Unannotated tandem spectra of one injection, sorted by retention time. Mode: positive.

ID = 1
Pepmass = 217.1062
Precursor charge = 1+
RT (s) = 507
#m/z	Abundance
55.0549	7
67.0548	5
69.0704	91
73.0652	4
81.0701	13
83.0495	23
83.0859	5
85.0653	5
89.0602	18
93.0703	13
95.0858	17
97.0650	13
101.0599	15
107.0856	17
109.1013	8
111.0441	62
111.1169	50
121.1013	5
129.0548	4
135.1166	42
143.0855	4
153.1270	21
155.0698	100
163.1490	4
173.0806	96
181.1216	4
199.1322	5
217.1052	68

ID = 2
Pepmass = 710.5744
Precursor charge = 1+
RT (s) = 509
#m/z	Abundance
89.0602	4
296.3291	5
324.3620	11
340.3565	41
366.1808	4
384.3831	46
385.3875	5
428.4088	85
429.4140	12
472.4351	100
473.4391	11
516.4609	71
517.4625	16
560.4844	28
604.5099	12
710.5742	27

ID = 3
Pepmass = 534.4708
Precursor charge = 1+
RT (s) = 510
#m/z	Abundance
184.0733	17
296.3309	13
340.3549	100
341.3588	14
384.3819	51
385.3847	6
428.4104	37
429.4121	5
472.4360	15
516.4595	7
534.4708	71

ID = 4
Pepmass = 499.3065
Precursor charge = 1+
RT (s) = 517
#m/z	Abundance
159.0914	13
185.1073	22
197.1069	6
198.1146	5
255.1467	5
427.2485	100
428.2538	18

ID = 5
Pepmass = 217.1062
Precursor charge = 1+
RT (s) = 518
#m/z	Abundance
55.0549	13
69.0704	69
79.0548	5
83.0496	18
83.0859	15
89.0601	18
97.1014	19
101.0599	7
107.0857	16
111.0439	52
111.1169	39
125.0958	27
129.0548	6
135.0801	5
155.0697	100
173.0804	94
199.0974	5
217.1050	67

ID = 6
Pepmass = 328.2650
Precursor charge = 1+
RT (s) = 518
#m/z	Abundance
75.0265	100
93.0369	33
98.9843	46
117.0729	20
137.0596	5
201.0901	10
265.1581	4
283.1682	7
286.2192	9
304.2287	17

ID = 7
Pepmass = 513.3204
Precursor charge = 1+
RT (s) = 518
#m/z	Abundance
130.0648	4
159.0917	11
185.1072	24
197.1075	12
198.1144	4
257.1651	5
441.2643	100
442.2658	23
513.3245	5

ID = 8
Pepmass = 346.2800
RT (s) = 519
#m/z	Abundance
75.0266	100
93.0370	30
117.0731	30
201.0905	6
230.2109	6
283.1684	5
286.2189	50
287.2216	7
301.1791	7
304.2294	83
305.2321	13
329.1733	59

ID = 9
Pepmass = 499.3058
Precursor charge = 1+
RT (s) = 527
#m/z	Abundance
120.9660	10
159.0911	8
164.0082	8
185.1070	20
197.1073	10
198.1145	7
335.2575	7
427.2490	100
428.2520	20
441.2648	9

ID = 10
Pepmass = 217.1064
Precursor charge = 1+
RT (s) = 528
#m/z	Abundance
55.0549	24
67.0546	12
69.0339	4
69.0704	49
79.0547	20
81.0701	9
83.0495	22
83.0859	23
89.0599	8
91.0544	8
93.0701	16
95.0856	5
97.1013	79
101.0601	15
107.0856	48
109.1012	11
111.0441	49
111.1169	28
125.0958	96
129.0544	5
135.0801	27
153.0909	26
155.0697	100
171.1014	9
171.1374	11
173.0804	90
174.0837	8
199.0956	5
199.1320	5
217.1053	70

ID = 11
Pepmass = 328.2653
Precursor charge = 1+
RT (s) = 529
#m/z	Abundance
75.0266	100
93.0369	34
98.9844	32
117.0731	21
269.1897	10
281.1531	6
286.2183	10
299.1639	5
304.2287	18
311.1981	6

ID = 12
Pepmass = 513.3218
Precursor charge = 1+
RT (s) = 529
#m/z	Abundance
159.0911	14
185.1069	21
186.1102	4
197.1059	8
198.1147	10
255.1492	6
257.1639	8
381.1959	4
441.2639	100
442.2663	21
455.2808	6

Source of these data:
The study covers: Bacteria, Fungi
Mass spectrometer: Q Exactive Plus
Sample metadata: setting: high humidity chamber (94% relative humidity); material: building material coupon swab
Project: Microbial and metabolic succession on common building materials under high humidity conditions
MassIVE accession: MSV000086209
